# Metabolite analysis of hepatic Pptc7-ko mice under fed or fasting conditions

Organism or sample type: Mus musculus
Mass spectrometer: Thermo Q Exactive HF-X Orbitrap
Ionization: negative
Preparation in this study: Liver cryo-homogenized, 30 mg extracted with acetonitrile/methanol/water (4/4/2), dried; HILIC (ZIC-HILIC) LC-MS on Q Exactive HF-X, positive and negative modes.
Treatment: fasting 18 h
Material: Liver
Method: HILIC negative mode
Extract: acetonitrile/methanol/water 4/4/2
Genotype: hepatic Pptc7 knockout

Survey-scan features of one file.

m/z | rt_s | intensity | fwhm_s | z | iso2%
114.935 | 2 | 2.4e6 | 34 | - | -
143.020 | 3 | 6.1e5 | 29 | - | -
117.928 | 3 | 8.7e5 | 21 | - | -
116.971 | 3 | 8.3e5 | 27 | - | -
93.008 | 4 | 1.3e6 | 9 | - | -
157.005 | 5 | 8.6e5 | 28 | - | -
91.029 | 7 | 1.1e6 | 13 | - | -
136.990 | 8 | 1.4e6 | 16 | - | -
214.913 | 8 | 7.4e5 | 25 | - | -
162.939 | 9 | 1.4e6 | 31 | - | -
295.887 | 9 | 7.0e5 | 25 | - | -
276.943 | 9 | 6.7e5 | 28 | - | -
374.894 | 10 | 6.2e6 | 30 | - | -
156.990 | 10 | 3.4e6 | 29 | - | -
336.909 | 10 | 1.8e6 | 30 | - | -
148.969 | 10 | 9.2e5 | 28 | - | -
231.943 | 10 | 8.0e5 | 25 | - | -
140.985 | 10 | 6.4e5 | 22 | - | -
248.973 | 11 | 1.8e6 | 25 | - | -
85.003 | 12 | 2.4e6 | 28 | - | -
126.904 | 12 | 8.2e5 | 31 | - | -
218.958 | 12 | 6.4e5 | 27 | - | -
146.850 | 12 | 6.0e5 | 8 | - | -
158.938 | 13 | 1.6e6 | 33 | - | -
124.001 | 14 | 3.3e6 | 29 | - | -
135.970 | 14 | 2.7e6 | 19 | - | -
134.046 | 14 | 1.1e6 | 31 | - | -
146.907 | 14 | 7.9e5 | 27 | - | -
94.980 | 16 | 4.5e6 | 30 | - | -
156.998 | 16 | 2.4e6 | 29 | - | -
235.953 | 17 | 4.0e6 | 29 | - | -
156.000 | 17 | 3.5e6 | 29 | - | -
223.019 | 17 | 3.2e6 | 28 | - | -
142.019 | 17 | 3.0e6 | 29 | - | -
365.267 | 17 | 9.7e5 | 27 | - | -
160.911 | 17 | 8.1e5 | 28 | - | -
174.001 | 17 | 7.4e5 | 25 | - | -
375.894 | 17 | 1.3e6 | 29 | - | -
116.024 | 19 | 1.5e6 | 23 | 1 | -
119.946 | 19 | 1.3e6 | 28 | - | -
93.008 | 19 | 1.3e6 | 21 | - | -
84.950 | 21 | 3.1e6 | 33 | - | -
521.265 | 21 | 2.7e6 | 3 | 1 | -
135.970 | 21 | 2.6e6 | 3 | - | -
156.004 | 21 | 1.7e6 | 30 | - | -
91.029 | 21 | 1.0e6 | 12 | - | -
384.181 | 21 | 9.0e5 | 2 | - | -
370.202 | 22 | 8.1e5 | 2 | - | -
244.908 | 23 | 2.2e6 | 3 | - | -
246.905 | 23 | 1.8e6 | 3 | - | -
158.911 | 23 | 6.8e5 | 27 | - | -
248.902 | 23 | 6.2e5 | 2 | - | -
285.116 | 24 | 2.4e6 | 2 | - | -
417.022 | 24 | 8.9e5 | 2 | - | -
481.035 | 24 | 7.6e5 | 2 | - | -
421.226 | 24 | 3.3e6 | 2 | - | -
353.010 | 24 | 8.7e5 | 2 | - | -
379.216 | 25 | 2.7e6 | 2 | - | -
221.085 | 25 | 4.2e6 | 3 | - | -
220.083 | 25 | 3.4e6 | 3 | - | -
493.263 | 25 | 2.5e6 | 2 | 1 | -
365.236 | 25 | 1.6e6 | 2 | - | -
96.959 | 25 | 7.3e5 | 2 | - | -
244.897 | 26 | 4.0e6 | 28 | - | -
204.088 | 26 | 3.3e6 | 2 | - | -
279.163 | 26 | 2.1e6 | 2 | - | -
509.257 | 26 | 1.3e6 | 6 | - | -
347.151 | 26 | 5.9e6 | 2 | - | -
350.125 | 26 | 5.0e6 | 2 | - | -
461.273 | 26 | 4.0e6 | 2 | - | -
491.319 | 26 | 3.7e6 | 2 | - | -
435.204 | 26 | 1.0e6 | 3 | - | -
527.305 | 26 | 8.6e5 | 2 | - | -
365.139 | 26 | 8.3e5 | 2 | - | -
243.899 | 26 | 7.0e5 | 28 | - | -
194.988 | 26 | 6.7e5 | 27 | - | -
335.059 | 27 | 2.0e6 | 2 | - | -
372.097 | 27 | 1.5e6 | 3 | - | -
254.961 | 27 | 5.5e6 | 5 | - | -
479.283 | 27 | 4.4e6 | 4 | - | -
602.482 | 27 | 4.3e6 | 2 | 1 | -
586.451 | 27 | 2.4e6 | 2 | - | -
521.265 | 27 | 2.1e6 | 3 | - | -
493.300 | 27 | 1.9e6 | 2 | - | -
675.520 | 27 | 1.7e6 | 2 | - | -
491.284 | 27 | 1.1e6 | 3 | - | -
167.931 | 27 | 1.0e6 | 28 | - | -
507.314 | 27 | 1.0e6 | 3 | - | -
235.973 | 27 | 8.6e5 | 29 | - | -
588.430 | 28 | 5.9e6 | 2 | - | -
456.279 | 28 | 4.3e6 | 2 | - | -
430.263 | 28 | 3.8e6 | 2 | - | -
209.085 | 28 | 3.4e6 | 2 | - | -
509.330 | 28 | 3.1e6 | 3 | - | -
91.021 | 28 | 3.0e6 | 4 | - | -
443.246 | 28 | 2.6e6 | 2 | 1 | -
279.127 | 28 | 2.5e6 | 2 | - | -
513.309 | 28 | 2.3e6 | 2 | - | -
495.314 | 28 | 2.2e6 | 2 | - | -
572.435 | 28 | 2.1e6 | 2 | - | -
